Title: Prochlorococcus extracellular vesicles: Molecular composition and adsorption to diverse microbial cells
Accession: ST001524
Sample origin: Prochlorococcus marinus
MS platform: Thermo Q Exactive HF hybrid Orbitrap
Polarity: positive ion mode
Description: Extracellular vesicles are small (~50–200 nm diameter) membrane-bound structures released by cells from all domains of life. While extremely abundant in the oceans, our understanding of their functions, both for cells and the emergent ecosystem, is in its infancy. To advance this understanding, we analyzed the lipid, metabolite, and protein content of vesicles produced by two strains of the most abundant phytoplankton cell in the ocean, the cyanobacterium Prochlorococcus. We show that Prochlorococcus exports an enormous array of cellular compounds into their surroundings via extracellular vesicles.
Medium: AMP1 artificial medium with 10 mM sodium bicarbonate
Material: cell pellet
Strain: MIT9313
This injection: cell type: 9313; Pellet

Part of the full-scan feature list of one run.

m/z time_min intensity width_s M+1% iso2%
114.103 19.91 1.6e6 7 - -
111.092 19.91 1.2e6 9 - -
87.092 19.93 8.3e5 7 - -
103.087 20.05 1.4e6 26 4 -
119.082 20.05 1.1e6 6 - -
197.008 20.54 1.3e6 400 - -
180.044 20.57 2.6e6 476 7 -
114.103 20.82 1.4e6 8 - -
139.018 20.92 4.1e6 476 - -
119.082 21.18 1.6e6 4 - -
110.072 21.39 1.5e6 481 - -
114.103 21.39 1.3e6 4 - -
117.066 21.97 8.0e5 7 - -
114.092 22.00 9.2e5 758 - -
114.103 22.01 3.1e6 11 5 -
87.092 22.01 2.1e6 4 - -
145.097 22.01 1.9e6 7 - -
97.077 22.01 1.5e6 453 - -
143.082 22.01 1.0e6 7 - -
99.056 22.01 9.4e5 399 - -
126.066 22.01 8.6e5 216 - -
111.092 22.01 8.4e5 16 - -
122.007 22.31 2.1e6 67 12 15
163.033 22.31 1.8e6 67 15 17
98.072 22.36 4.7e6 768 - -
120.972 22.36 3.0e6 14 13 13
119.082 22.36 2.1e6 4 - -
161.999 22.36 1.9e6 16 - -
144.927 22.36 1.0e6 14 - -
124.087 22.36 9.1e5 772 - -
186.944 22.37 6.6e6 16 13 15
202.922 22.37 1.3e6 15 - -
160.965 22.37 1.2e6 15 17 14
226.936 22.39 6.1e6 17 13 14
268.893 22.39 8.8e5 17 - -
358.880 22.40 3.6e6 22 16 13
332.901 22.40 1.9e6 25 - -
266.929 22.40 8.2e5 20 - -
103.087 22.42 2.7e6 6 - -
85.077 22.42 2.3e6 6 - -
119.082 22.42 2.2e6 6 - -
530.815 22.42 1.0e6 7 37 -
292.908 22.43 5.9e6 19 15 13
130.958 22.43 1.9e6 6 - -
372.893 22.43 1.2e6 23 - -
308.886 22.43 8.1e5 19 - -
398.872 22.45 2.7e6 31 - -
504.836 22.45 1.1e6 23 - -
114.103 22.45 1.1e6 4 - -
254.932 22.45 9.8e5 25 - -
464.844 22.48 3.1e6 42 - -
570.810 22.54 1.4e6 23 - -
676.774 22.54 1.0e6 39 - -
104.009 22.63 9.7e5 12 - -
130.958 22.66 2.8e6 13 - -
185.115 22.66 9.3e5 40 - -
886.762 22.69 8.4e5 27 - -
87.092 22.70 5.5e6 4 - -
114.103 22.70 3.8e6 6 - -
118.087 22.70 3.8e6 4 - -
103.087 22.70 2.8e6 4 - -
145.097 22.70 2.4e6 5 - -
85.077 22.70 2.2e6 4 - -
236.922 22.70 1.6e6 38 - -
127.087 22.70 1.2e6 4 - -
111.092 22.70 1.2e6 6 - -
126.103 22.70 1.2e6 5 - -
100.087 22.70 1.1e6 4 - -
292.876 22.70 9.5e5 4 - -
154.097 22.70 9.5e5 4 - -
779.833 22.70 9.3e5 31 - -
109.076 22.70 9.3e5 4 - -
594.805 22.72 8.0e5 32 - -
320.904 22.73 1.1e6 44 - -
169.980 22.75 9.6e6 40 - -
83.061 22.76 2.5e6 14 - -
855.767 22.76 9.5e5 30 - -
105.043 22.78 1.0e7 21 4 -
297.921 22.78 1.2e6 37 - -
106.972 22.79 2.1e6 28 - -
727.821 22.79 2.0e6 28 - -
833.785 22.79 1.7e6 27 - -
605.793 22.79 1.4e6 25 - -
147.998 22.79 1.4e6 25 - -
342.886 22.79 1.1e6 34 - -
795.739 22.79 1.1e6 25 - -
729.793 22.79 9.5e5 24 - -
885.296 22.79 8.3e5 23 - -
548.865 22.81 1.9e7 34 8 5
632.847 22.81 1.7e7 34 - -
486.865 22.81 1.7e7 34 - -
570.847 22.81 1.5e7 34 8 -
694.848 22.81 1.3e7 34 10 7
654.830 22.81 1.3e7 32 - -
274.936 22.81 1.2e7 40 4 -
592.803 22.81 1.1e7 32 8 -
636.794 22.81 9.0e6 30 8 5
778.830 22.81 8.3e6 32 - -
698.794 22.81 6.9e6 32 10 -
698.766 22.81 4.8e6 32 9 25
